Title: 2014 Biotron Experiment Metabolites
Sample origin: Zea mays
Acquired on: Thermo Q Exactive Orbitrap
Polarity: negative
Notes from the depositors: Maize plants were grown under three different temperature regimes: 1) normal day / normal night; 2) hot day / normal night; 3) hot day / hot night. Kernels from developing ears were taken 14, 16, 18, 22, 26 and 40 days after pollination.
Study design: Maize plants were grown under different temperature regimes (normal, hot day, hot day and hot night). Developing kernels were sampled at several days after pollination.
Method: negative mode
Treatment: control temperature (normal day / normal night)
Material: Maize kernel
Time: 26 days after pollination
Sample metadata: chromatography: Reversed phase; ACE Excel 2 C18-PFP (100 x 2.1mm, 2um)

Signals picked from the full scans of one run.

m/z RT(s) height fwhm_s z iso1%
455.178 441 3.9e4 5 - -
235.926 442 7.3e4 163 - -
113.017 443 4.2e4 9 - -
532.167 444 4.6e4 5 1 32
124.983 444 4.5e4 335 - -
226.927 444 1.0e5 419 - -
186.929 444 5.7e4 543 - -
153.019 445 1.2e5 4 1 10
530.151 445 1.3e5 8 1 25
598.139 445 3.3e4 7 - -
410.075 446 8.9e4 5 - -
264.054 446 4.6e4 4 - -
296.082 446 4.6e4 4 - -
129.056 446 1.3e5 10 - -
332.059 446 8.3e4 4 1 13
96.960 447 2.1e5 17 - -
445.134 447 5.2e4 4 1 21
502.157 447 5.2e4 5 - -
516.166 448 4.6e4 5 1 28
92.007 448 1.9e5 14 - -
232.083 449 3.6e4 4 - -
112.954 450 3.9e4 11 - -
277.122 450 2.4e5 5 1 15
260.873 450 6.3e4 142 - -
313.100 450 5.8e4 4 - -
394.891 451 9.8e4 362 - -
93.007 451 9.6e4 369 - -
265.030 451 8.6e4 4 - -
391.115 451 5.4e4 5 - -
243.048 451 1.6e5 4 1 12
113.018 451 4.5e4 3 - -
333.018 451 3.5e4 3 - -
329.087 452 2.6e5 4 1 15
372.094 452 1.2e5 5 - -
146.961 452 1.8e5 66 - -
112.973 452 8.2e4 9 - -
397.075 452 5.5e4 4 - -
90.994 452 5.5e4 6 - -
210.041 452 4.1e4 4 - -
784.149 452 4.8e4 5 1 51
